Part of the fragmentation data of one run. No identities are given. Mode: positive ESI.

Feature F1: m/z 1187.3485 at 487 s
mz 59.0667 abund 4; mz 837.6755 abund 27; mz 838.6802 abund 17; mz 877.1577 abund 8; mz 916.6519 abund 4; mz 1009.6934 abund 9; mz 1127.7246 abund 2; mz 1187.3362 abund 100

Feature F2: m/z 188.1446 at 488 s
mz 73.0484 abund 57; mz 95.9646 abund 2; mz 128.1067 abund 1; mz 135.0844 abund 7; mz 146.0812 abund 5; mz 153.0919 abund 1; mz 188.1447 abund 100

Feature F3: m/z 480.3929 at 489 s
mz 88.1129 abund 100; mz 89.1198 abund 49; mz 167.9946 abund 9; mz 429.8241 abund 4; mz 480.3917 abund 57

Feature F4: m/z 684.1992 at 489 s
mz 73.0482 abund 1; mz 147.0664 abund 2; mz 207.0304 abund 2; mz 221.0834 abund 5; mz 266.9977 abund 3; mz 281.0522 abund 3; mz 295.1053 abund 1; mz 324.9840 abund 1; mz 341.0168 abund 19; mz 355.0684 abund 12; mz 400.9822 abund 3; mz 429.0880 abund 28; mz 489.0567 abund 1; mz 684.2013 abund 100

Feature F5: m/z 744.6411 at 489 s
mz 100.1129 abund 30; mz 184.0718 abund 35; mz 184.0850 abund 6; mz 307.1247 abund 8; mz 341.3046 abund 3; mz 428.3360 abund 3; mz 430.3525 abund 13; mz 603.5029 abund 21; mz 603.5333 abund 100; mz 629.5707 abund 16; mz 643.5220 abund 36; mz 643.5439 abund 12

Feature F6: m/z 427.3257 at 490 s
mz 88.1128 abund 2; mz 118.9188 abund 4; mz 121.1176 abund 4; mz 162.9449 abund 13; mz 184.0689 abund 5; mz 185.1092 abund 7; mz 185.1326 abund 11; mz 264.2578 abund 4; mz 264.2761 abund 15; mz 323.0274 abund 5; mz 367.1623 abund 7; mz 418.3206 abund 57; mz 427.3225 abund 100

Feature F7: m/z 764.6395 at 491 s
mz 102.1293 abund 10; mz 465.3515 abund 18; mz 467.3702 abund 79; mz 491.3705 abund 100; mz 493.3845 abund 10; mz 549.4760 abund 9; mz 575.4992 abund 48; mz 579.5303 abund 85; mz 579.5660 abund 15; mz 603.5175 abund 7; mz 704.5521 abund 14; mz 705.4675 abund 11; mz 729.5838 abund 8; mz 747.5999 abund 11

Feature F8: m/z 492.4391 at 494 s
mz 102.1279 abund 74; mz 107.0494 abund 28; mz 149.0587 abund 46; mz 163.1114 abund 9; mz 167.0702 abund 19; mz 205.1198 abund 3; mz 251.0465 abund 2; mz 307.1080 abund 2; mz 363.1711 abund 6; mz 419.2294 abund 4; mz 419.3507 abund 85; mz 475.2921 abund 10; mz 475.4133 abund 66; mz 492.4362 abund 100

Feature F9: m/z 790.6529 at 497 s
mz 467.3623 abund 2; mz 489.3499 abund 2; mz 491.3741 abund 18; mz 493.3854 abund 17; mz 493.4142 abund 1; mz 517.3857 abund 19; mz 519.4050 abund 2; mz 575.4973 abund 10; mz 601.5178 abund 8; mz 605.5433 abund 20; mz 755.6116 abund 2; mz 755.6833 abund 2; mz 773.6217 abund 7; mz 790.6479 abund 100

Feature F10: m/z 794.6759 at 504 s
mz 184.0683 abund 3; mz 264.2673 abund 4; mz 477.3870 abund 6; mz 495.3675 abund 5; mz 495.3810 abund 3; mz 497.3895 abund 10; mz 503.4037 abund 13; mz 521.3811 abund 6; mz 575.4979 abund 3; mz 577.5172 abund 21; mz 579.5343 abund 4; mz 653.5580 abund 3; mz 759.6442 abund 23; mz 794.6818 abund 100

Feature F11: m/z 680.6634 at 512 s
mz 263.2370 abund 5; mz 381.3014 abund 13; mz 383.3163 abund 50; mz 407.3155 abund 65; mz 409.3272 abund 19; mz 435.3510 abund 8; mz 495.2625 abund 6; mz 547.4738 abund 5; mz 551.3231 abund 10; mz 575.5009 abund 100; mz 607.3875 abund 10; mz 645.5562 abund 4; mz 663.4556 abund 26; mz 680.6616 abund 13

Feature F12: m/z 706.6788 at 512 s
mz 59.0629 abund 9; mz 107.0902 abund 3; mz 409.3330 abund 19; mz 435.3426 abund 4; mz 435.3603 abund 4; mz 463.3807 abund 12; mz 489.3757 abund 3; mz 491.4109 abund 8; mz 491.4402 abund 4; mz 519.4228 abund 3; mz 519.4430 abund 7; mz 647.5453 abund 14; mz 648.6130 abund 6; mz 706.6843 abund 100

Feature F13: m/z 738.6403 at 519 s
mz 88.1143 abund 14; mz 178.9971 abund 4; mz 432.2849 abund 2; mz 433.2814 abund 6; mz 451.3195 abund 4; mz 521.4669 abund 2; mz 580.5377 abund 7; mz 619.5048 abund 85; mz 685.5533 abund 2; mz 703.5679 abund 12; mz 703.6102 abund 6; mz 721.5912 abund 2; mz 738.6350 abund 100

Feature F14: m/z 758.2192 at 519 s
mz 147.0644 abund 2; mz 184.0723 abund 1; mz 207.0315 abund 2; mz 221.0839 abund 3; mz 266.9987 abund 1; mz 281.0498 abund 16; mz 295.1035 abund 1; mz 326.9672 abund 1; mz 341.0176 abund 7; mz 355.0685 abund 6; mz 415.0362 abund 5; mz 429.0871 abund 8; mz 503.1050 abund 11; mz 758.2177 abund 100

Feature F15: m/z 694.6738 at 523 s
mz 59.0629 abund 3; mz 579.5327 abund 100; mz 694.6802 abund 31

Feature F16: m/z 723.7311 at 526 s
mz 59.0611 abund 2; mz 59.0688 abund 2; mz 88.1134 abund 27; mz 302.3037 abund 2; mz 580.3488 abund 2; mz 607.3900 abund 4; mz 608.5676 abund 9; mz 608.5875 abund 3; mz 618.6148 abund 12; mz 619.5101 abund 2; mz 636.6141 abund 4; mz 663.4423 abund 24; mz 706.4986 abund 43; mz 723.7355 abund 100

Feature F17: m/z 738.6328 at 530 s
mz 88.1133 abund 14; mz 100.1123 abund 14; mz 308.2965 abund 3; mz 353.2028 abund 3; mz 433.2701 abund 3; mz 563.4525 abund 10; mz 563.5394 abund 3; mz 580.5325 abund 5; mz 619.5070 abund 100; mz 685.5709 abund 6; mz 702.6651 abund 3; mz 703.5651 abund 29; mz 720.6861 abund 22; mz 721.5881 abund 3

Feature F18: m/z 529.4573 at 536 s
mz 107.0511 abund 2; mz 161.1036 abund 4; mz 165.0598 abund 3; mz 179.0985 abund 1; mz 219.1731 abund 7; mz 219.1938 abund 1; mz 233.1915 abund 2; mz 235.1667 abund 12; mz 259.1664 abund 2; mz 417.3476 abund 1; mz 487.4497 abund 16; mz 529.4611 abund 100

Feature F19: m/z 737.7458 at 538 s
mz 88.1128 abund 25; mz 179.0007 abund 2; mz 264.2687 abund 3; mz 432.2903 abund 1; mz 439.3671 abund 1; mz 579.5543 abund 1; mz 632.6328 abund 15; mz 650.6390 abund 5; mz 684.5581 abund 2; mz 702.5424 abund 1; mz 702.5747 abund 8; mz 720.5113 abund 4; mz 720.5773 abund 1; mz 737.7454 abund 100

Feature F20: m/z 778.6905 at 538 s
mz 88.1133 abund 10; mz 193.0138 abund 6; mz 221.0468 abund 21; mz 237.0404 abund 3; mz 461.2882 abund 8; mz 473.3279 abund 33; mz 549.4807 abund 3; mz 575.4974 abund 18; mz 713.5814 abund 3; mz 725.6030 abund 10; mz 725.6385 abund 3; mz 743.6192 abund 100; mz 743.6779 abund 4; mz 761.6306 abund 10

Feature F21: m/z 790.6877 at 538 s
mz 83.0871 abund 1; mz 100.1122 abund 15; mz 184.0765 abund 5; mz 185.0729 abund 1; mz 267.2772 abund 1; mz 445.0330 abund 2; mz 491.3633 abund 1; mz 600.5439 abund 1; mz 605.5408 abund 23; mz 649.6537 abund 2; mz 700.5497 abund 1; mz 713.3295 abund 3; mz 755.7066 abund 2; mz 790.6855 abund 100

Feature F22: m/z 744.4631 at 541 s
mz 184.0718 abund 6; mz 272.9234 abund 15; mz 310.3096 abund 3; mz 337.2718 abund 4; mz 455.1794 abund 2; mz 591.1834 abund 7; mz 599.5008 abund 100; mz 600.5075 abund 8; mz 603.5320 abund 15; mz 609.1928 abund 10; mz 627.2013 abund 2; mz 629.5494 abund 4; mz 744.4634 abund 97

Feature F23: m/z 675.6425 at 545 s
mz 546.3070 abund 1; mz 615.2034 abund 1; mz 616.1784 abund 13; mz 616.2059 abund 2; mz 647.4437 abund 6; mz 647.4615 abund 10; mz 647.4866 abund 2; mz 658.4676 abund 1; mz 675.6411 abund 100

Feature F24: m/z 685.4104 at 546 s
mz 183.1743 abund 3; mz 411.3480 abund 4; mz 429.0868 abund 2; mz 430.0905 abund 3; mz 439.3777 abund 26; mz 440.3819 abund 49; mz 467.4077 abund 47; mz 468.4141 abund 100; mz 495.4401 abund 3; mz 496.4427 abund 6; mz 617.1707 abund 4

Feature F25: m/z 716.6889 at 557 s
mz 59.0627 abund 17; mz 433.3234 abund 1; mz 575.4876 abund 1; mz 601.5192 abund 2; mz 714.4187 abund 1; mz 716.6889 abund 100

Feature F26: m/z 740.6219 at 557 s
mz 82.9437 abund 1; mz 321.2604 abund 2; mz 400.3440 abund 6; mz 460.3360 abund 3; mz 579.5120 abund 4; mz 680.5885 abund 6; mz 680.6144 abund 6; mz 680.6829 abund 3; mz 681.6332 abund 2; mz 682.6299 abund 7; mz 722.5902 abund 6; mz 722.6172 abund 4; mz 722.6789 abund 11; mz 740.6304 abund 100

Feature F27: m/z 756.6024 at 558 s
mz 100.1117 abund 1; mz 337.2398 abund 24; mz 397.2905 abund 2; mz 636.5240 abund 1; mz 636.5562 abund 1; mz 683.6360 abund 1; mz 696.5810 abund 37; mz 756.6057 abund 100

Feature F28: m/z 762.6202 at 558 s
mz 343.2620 abund 3; mz 463.3768 abund 14; mz 465.3909 abund 47; mz 491.4089 abund 33; mz 517.4205 abund 5; mz 519.4365 abund 32; mz 545.4539 abund 34; mz 547.4678 abund 14; mz 573.4855 abund 19; mz 575.5048 abund 7; mz 601.5123 abund 9; mz 680.6140 abund 100; mz 702.6046 abund 6; mz 745.6378 abund 10

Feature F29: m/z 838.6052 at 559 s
mz 419.2446 abund 10; mz 523.4642 abund 6; mz 543.4396 abund 10; mz 549.4838 abund 5; mz 551.5003 abund 5; mz 565.4918 abund 5; mz 577.5228 abund 5; mz 653.5507 abund 9; mz 761.5085 abund 13; mz 773.5323 abund 7; mz 778.5880 abund 92; mz 791.5535 abund 13; mz 821.6956 abund 4; mz 838.6116 abund 100

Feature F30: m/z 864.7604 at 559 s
mz 547.4684 abund 7; mz 549.4870 abund 7; mz 550.4838 abund 6; mz 551.5016 abund 13; mz 565.4766 abund 21; mz 573.4911 abund 15; mz 575.5089 abund 9; mz 577.5178 abund 38; mz 590.5090 abund 5; mz 591.4907 abund 21; mz 811.7228 abund 6; mz 829.7282 abund 16; mz 847.7289 abund 24; mz 864.7554 abund 100

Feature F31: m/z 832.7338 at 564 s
mz 88.1132 abund 10; mz 519.4364 abund 1; mz 521.4542 abund 10; mz 535.3265 abund 1; mz 545.4559 abund 1; mz 547.4711 abund 2; mz 549.4839 abund 1; mz 559.3302 abund 1; mz 573.4872 abund 5; mz 575.5015 abund 15; mz 601.5176 abund 14; mz 603.5328 abund 3; mz 815.6713 abund 4; mz 832.7252 abund 100

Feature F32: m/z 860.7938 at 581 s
mz 88.1125 abund 100; mz 545.4578 abund 4; mz 547.4835 abund 4; mz 549.4866 abund 84; mz 561.4420 abund 4; mz 563.4664 abund 5; mz 573.4931 abund 10; mz 575.5023 abund 41; mz 577.5140 abund 6; mz 601.5132 abund 31; mz 603.5313 abund 19; mz 843.6986 abund 16; mz 843.7336 abund 4; mz 857.9760 abund 4

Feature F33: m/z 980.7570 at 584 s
mz 281.0514 abund 4; mz 291.2326 abund 8; mz 355.0710 abund 5; mz 430.0851 abund 2; mz 655.4847 abund 13; mz 822.6560 abund 5; mz 822.6852 abund 3; mz 895.7196 abund 4; mz 898.7039 abund 3; mz 963.7233 abund 100; mz 963.8002 abund 3; mz 980.7513 abund 23

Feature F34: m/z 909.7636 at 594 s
mz 59.0624 abund 3; mz 587.4773 abund 1; mz 797.6348 abund 1; mz 797.6873 abund 2; mz 824.6814 abund 35; mz 849.5922 abund 2; mz 849.6301 abund 2; mz 874.6899 abund 1; mz 909.7591 abund 100

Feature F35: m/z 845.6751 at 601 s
mz 545.4551 abund 24; mz 546.4583 abund 43; mz 547.4702 abund 60; mz 548.4731 abund 100; mz 549.4861 abund 33; mz 550.4889 abund 58; mz 571.4702 abund 22; mz 572.4739 abund 45; mz 573.4854 abund 30; mz 574.4886 abund 64; mz 599.5006 abund 33; mz 600.5046 abund 73; mz 602.5203 abund 20; mz 828.7138 abund 74

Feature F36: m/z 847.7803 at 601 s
mz 547.4664 abund 42; mz 548.4706 abund 71; mz 549.4769 abund 94; mz 550.4850 abund 89; mz 551.4931 abund 43; mz 552.4936 abund 37; mz 573.4797 abund 39; mz 574.4840 abund 58; mz 575.4944 abund 46; mz 576.4974 abund 43; mz 600.5047 abund 22; mz 601.5062 abund 51; mz 602.5118 abund 57; mz 830.7187 abund 100

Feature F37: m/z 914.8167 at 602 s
mz 88.1128 abund 12; mz 601.5182 abund 1; mz 603.5333 abund 23; mz 615.4927 abund 1; mz 885.6246 abund 1; mz 885.6730 abund 3; mz 897.7436 abund 5; mz 911.9038 abund 1; mz 914.8077 abund 100

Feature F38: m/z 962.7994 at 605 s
mz 59.0645 abund 2; mz 549.4790 abund 2; mz 575.4869 abund 2; mz 599.5237 abund 2; mz 600.4967 abund 4; mz 875.7156 abund 21; mz 875.7719 abund 2; mz 877.7177 abund 47; mz 902.7285 abund 18; mz 927.7911 abund 14; mz 945.7639 abund 6; mz 945.8073 abund 4; mz 959.6872 abund 2; mz 962.7946 abund 100

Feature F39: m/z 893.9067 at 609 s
mz 88.1130 abund 100; mz 89.1162 abund 34; mz 324.0855 abund 5; mz 549.5027 abund 7; mz 575.3796 abund 6; mz 576.3898 abund 5; mz 578.5261 abund 7; mz 825.6990 abund 17; mz 828.6622 abund 31; mz 828.7105 abund 7; mz 858.6965 abund 20; mz 876.7109 abund 7; mz 876.7675 abund 5; mz 893.8979 abund 7

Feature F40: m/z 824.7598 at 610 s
mz 523.4585 abund 5; mz 524.4733 abund 8; mz 525.4741 abund 11; mz 526.4797 abund 7; mz 527.4809 abund 5; mz 549.4751 abund 7; mz 550.4792 abund 13; mz 551.4857 abund 11; mz 552.4960 abund 4; mz 577.5055 abund 6; mz 578.5119 abund 9; mz 579.5165 abund 9; mz 606.5393 abund 3; mz 824.7491 abund 100

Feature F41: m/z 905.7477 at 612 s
mz 88.1138 abund 1; mz 102.1276 abund 14; mz 103.1315 abund 2; mz 313.2493 abund 1; mz 575.5024 abund 3; mz 601.5031 abund 1; mz 601.5333 abund 1; mz 623.5092 abund 2; mz 625.5212 abund 1; mz 649.5184 abund 4; mz 887.7109 abund 1; mz 887.7561 abund 1; mz 902.9006 abund 1; mz 905.7496 abund 100

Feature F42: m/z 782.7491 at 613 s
mz 481.4264 abund 8; mz 495.4382 abund 20; mz 509.4550 abund 100; mz 523.4711 abund 64; mz 537.4846 abund 72; mz 551.5023 abund 14; mz 565.5173 abund 18

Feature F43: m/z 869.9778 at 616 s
mz 265.2767 abund 100; mz 865.7233 abund 45; mz 865.7503 abund 90

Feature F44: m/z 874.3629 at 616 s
mz 573.4858 abund 13; mz 574.4901 abund 36; mz 575.4980 abund 65; mz 576.5057 abund 100; mz 577.5098 abund 85; mz 578.5214 abund 24; mz 579.5240 abund 18; mz 599.5029 abund 25; mz 600.5056 abund 76; mz 601.5095 abund 71; mz 602.5214 abund 15; mz 603.5242 abund 14; mz 856.7468 abund 16; mz 857.7498 abund 68

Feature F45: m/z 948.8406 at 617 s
mz 313.2544 abund 12; mz 339.2864 abund 8; mz 575.5012 abund 23; mz 599.4987 abund 11; mz 601.5171 abund 100; mz 625.5141 abund 21; mz 627.5319 abund 33; mz 647.5026 abund 7; mz 649.5159 abund 69; mz 651.5331 abund 66; mz 653.5419 abund 13; mz 675.5312 abund 26; mz 931.7714 abund 92; mz 945.7804 abund 5

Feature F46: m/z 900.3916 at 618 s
mz 576.5040 abund 7; mz 577.5082 abund 5; mz 599.5010 abund 33; mz 600.5054 abund 83; mz 601.5112 abund 100; mz 602.5204 abund 100; mz 603.5244 abund 87; mz 604.5365 abund 22; mz 605.5369 abund 18; mz 626.5177 abund 6; mz 627.5254 abund 5; mz 865.7502 abund 9; mz 882.7620 abund 16; mz 883.7634 abund 80

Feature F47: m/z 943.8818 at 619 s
mz 88.1133 abund 100; mz 89.1156 abund 11; mz 100.1127 abund 13; mz 639.4933 abund 6; mz 641.5054 abund 5; mz 926.8040 abund 5; mz 940.8674 abund 9

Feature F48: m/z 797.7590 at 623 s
mz 495.4415 abund 9; mz 496.4436 abund 14; mz 523.4697 abund 50; mz 524.4736 abund 100; mz 551.5002 abund 18; mz 552.5043 abund 49; mz 579.5318 abund 4; mz 580.5350 abund 14

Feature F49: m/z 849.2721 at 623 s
mz 547.4724 abund 3; mz 549.4867 abund 84; mz 550.4905 abund 48; mz 551.5027 abund 34; mz 552.5069 abund 22; mz 575.5022 abund 100; mz 576.5059 abund 57; mz 577.5174 abund 45; mz 578.5211 abund 30; mz 603.5341 abund 20; mz 604.5380 abund 15; mz 831.7437 abund 3; mz 832.7465 abund 5; mz 847.0531 abund 3

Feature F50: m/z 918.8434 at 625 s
mz 88.1137 abund 28; mz 612.8859 abund 2; mz 613.8900 abund 33; mz 614.8939 abund 28; mz 615.8947 abund 1; mz 915.9074 abund 1; mz 918.8460 abund 100

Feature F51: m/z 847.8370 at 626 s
mz 548.4662 abund 10; mz 549.4880 abund 46; mz 550.4843 abund 15; mz 550.5063 abund 8; mz 551.5000 abund 66; mz 574.4814 abund 6; mz 574.5035 abund 13; mz 575.4985 abund 100; mz 576.4966 abund 16; mz 576.5266 abund 13; mz 577.5007 abund 15; mz 577.5226 abund 8; mz 602.5176 abund 8; mz 603.5304 abund 11

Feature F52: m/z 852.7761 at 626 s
mz 550.4860 abund 2; mz 551.4911 abund 4; mz 552.4972 abund 8; mz 553.5061 abund 7; mz 554.5136 abund 9; mz 555.5104 abund 7; mz 576.5013 abund 3; mz 577.5048 abund 14; mz 578.5102 abund 21; mz 579.5146 abund 16; mz 580.5251 abund 4; mz 581.5203 abund 3; mz 607.5493 abund 2; mz 852.7774 abund 100

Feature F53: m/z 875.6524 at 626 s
mz 263.2358 abund 8; mz 313.2730 abund 5; mz 574.4881 abund 5; mz 575.4993 abund 73; mz 576.5027 abund 96; mz 577.5142 abund 68; mz 578.5176 abund 86; mz 601.5144 abund 68; mz 602.5186 abund 100; mz 603.5335 abund 15; mz 604.5322 abund 28; mz 840.7485 abund 9; mz 858.7577 abund 48; mz 872.9948 abund 7

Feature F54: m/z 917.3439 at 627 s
mz 611.8759 abund 14; mz 612.8820 abund 97; mz 613.8884 abund 70; mz 614.8907 abund 9; mz 917.3405 abund 100

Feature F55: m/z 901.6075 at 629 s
mz 263.2364 abund 5; mz 339.2892 abund 5; mz 578.5209 abund 7; mz 599.5012 abund 14; mz 600.5048 abund 26; mz 601.5148 abund 78; mz 602.5185 abund 100; mz 603.5316 abund 59; mz 604.5338 abund 74; mz 627.5327 abund 5; mz 628.5359 abund 10; mz 866.7659 abund 10; mz 884.7732 abund 60; mz 898.9215 abund 7

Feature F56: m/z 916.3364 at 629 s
mz 610.8701 abund 5; mz 611.8770 abund 52; mz 612.8837 abund 47; mz 613.8892 abund 19; mz 614.8943 abund 2; mz 916.3355 abund 100

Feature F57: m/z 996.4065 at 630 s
mz 88.1129 abund 100; mz 102.1293 abund 8; mz 222.0904 abund 5; mz 599.4946 abund 5; mz 599.5225 abund 5; mz 601.5215 abund 34; mz 603.5350 abund 23; mz 923.2688 abund 6; mz 923.2988 abund 26; mz 923.3359 abund 5; mz 979.6932 abund 9; mz 993.6452 abund 18; mz 996.4043 abund 79

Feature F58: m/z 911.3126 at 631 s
mz 605.8458 abund 2; mz 606.8428 abund 16; mz 607.8549 abund 22; mz 608.8597 abund 17; mz 609.8679 abund 14; mz 610.8712 abund 10; mz 611.8477 abund 2; mz 611.8806 abund 6; mz 612.8752 abund 3; mz 613.8705 abund 3; mz 613.9108 abund 4; mz 893.7736 abund 2; mz 908.3755 abund 3; mz 911.3079 abund 100

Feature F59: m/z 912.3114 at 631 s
mz 565.5167 abund 7; mz 591.5308 abund 32; mz 607.8517 abund 19; mz 608.8555 abund 18; mz 609.8629 abund 17; mz 610.8713 abund 11; mz 611.5027 abund 5; mz 611.8760 abund 7; mz 612.8823 abund 5; mz 613.5127 abund 6; mz 625.5134 abund 8; mz 639.5383 abund 4; mz 895.7695 abund 15; mz 912.3113 abund 100

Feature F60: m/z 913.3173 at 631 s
mz 591.5327 abund 12; mz 592.5399 abund 10; mz 607.8527 abund 4; mz 608.8594 abund 23; mz 609.8650 abund 26; mz 610.8719 abund 23; mz 611.8769 abund 13; mz 612.8869 abund 9; mz 613.8872 abund 5; mz 614.5212 abund 3; mz 626.5105 abund 5; mz 895.7733 abund 3; mz 896.7736 abund 5; mz 913.3181 abund 100

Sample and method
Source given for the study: Homo sapiens
Dataset: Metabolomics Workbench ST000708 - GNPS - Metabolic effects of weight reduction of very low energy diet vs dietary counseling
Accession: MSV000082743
